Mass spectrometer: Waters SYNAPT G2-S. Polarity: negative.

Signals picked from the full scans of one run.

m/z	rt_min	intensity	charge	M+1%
184.098	7.39	1.9e2	-	-
283.061	7.40	1.9e3	-	-
353.124	7.40	1.7e3	-	-
309.134	7.40	1.5e3	-	-
407.008	7.40	1.4e3	1	20
364.998	7.40	9.9e2	1	15
284.033	7.40	7.7e2	-	-
285.040	7.40	6.3e2	-	-
327.050	7.40	2.9e2	-	-
215.038	7.40	2.8e2	-	-
265.145	7.40	2.1e2	-	-
514.076	7.40	1.9e2	-	-
559.115	7.40	1.6e2	-	-
895.402	7.40	1.4e2	-	-
193.088	7.42	5.9e2	-	-
302.143	7.42	1.7e2	-	-
1113.551	7.44	1.1e3	-	-
381.192	7.44	8.8e2	-	-
1067.544	7.44	8.7e2	-	-
207.069	7.44	7.4e2	-	-
393.195	7.44	4.2e2	-	-
647.381	7.46	1.2e3	-	-
379.214	7.46	1.6e2	-	-
588.213	7.47	4.3e2	-	-
349.040	7.49	5.2e2	-	-
357.144	7.49	1.9e2	-	-
370.167	7.49	1.4e2	-	-
349.166	7.51	1.5e3	1	26
547.018	7.51	6.6e2	-	-
395.207	7.51	3.9e2	-	-
777.370	7.51	2.9e2	1	64
361.166	7.51	2.5e2	-	-
422.984	7.51	1.5e2	-	-
183.103	7.54	8.6e2	-	-
367.177	7.54	3.0e2	-	-
245.013	7.54	2.9e2	-	-
358.133	7.54	2.4e2	-	-
571.035	7.54	1.5e2	-	-
311.223	7.55	1.6e3	-	-
956.453	7.55	4.4e2	-	-
403.177	7.55	3.2e2	-	-
365.035	7.57	9.4e2	-	-
313.238	7.57	3.8e2	-	-
360.150	7.57	1.7e2	-	-
313.061	7.59	3.8e2	-	-
313.111	7.59	3.6e2	-	-
352.184	7.59	2.9e2	-	-
471.084	7.59	2.1e2	-	-
180.913	7.59	1.4e2	-	-
309.102	7.60	1.4e3	-	-
486.092	7.60	2.3e2	-	-
383.208	7.62	2.8e2	-	-
309.172	7.62	2.2e2	-	-
953.441	7.62	2.2e2	-	-
597.126	7.64	1.8e2	-	-
309.208	7.66	4.6e2	-	-
178.051	7.66	2.2e2	-	-
365.197	7.67	5.4e2	-	-
351.055	7.67	2.0e2	-	-
342.230	7.69	1.4e3	-	-
343.214	7.69	5.6e2	-	-
275.096	7.69	5.3e2	-	-
777.376	7.69	3.8e2	-	-
270.051	7.69	2.5e2	-	-
172.098	7.69	2.0e2	-	-
810.403	7.72	3.6e2	-	-
376.996	7.72	2.0e2	-	-
529.068	7.72	1.9e2	-	-
469.164	7.72	1.4e2	-	-
199.996	7.74	7.0e2	-	-
121.029	7.74	3.6e2	-	-
973.192	7.74	1.7e2	1	78
258.992	7.75	1.6e3	-	-
778.367	7.75	2.1e2	-	-
273.029	7.75	2.0e2	-	-
377.161	7.75	1.9e2	-	-
279.124	7.75	1.8e2	-	-
135.046	7.75	1.7e2	-	-
351.181	7.77	1.0e3	-	-
301.158	7.77	6.4e2	-	-
293.140	7.77	6.3e2	-	-
271.191	7.77	4.8e2	-	-
342.138	7.77	3.3e2	-	-
471.088	7.77	2.9e2	-	-
293.175	7.77	2.7e2	-	-
187.007	7.77	2.0e2	-	-
253.109	7.77	1.8e2	-	-
499.214	7.77	1.6e2	-	-
182.951	7.77	1.4e2	-	-
342.229	7.79	1.8e3	-	-
253.018	7.79	2.0e2	-	-
337.036	7.79	1.9e2	-	-
239.034	7.79	1.6e2	-	-
547.017	7.80	6.7e2	1	29
236.095	7.80	4.8e2	-	-
173.060	7.80	3.2e2	-	-
259.995	7.80	2.4e2	-	-
323.023	7.80	2.3e2	-	-
334.010	7.80	2.2e2	-	-
211.039	7.80	1.9e2	-	-
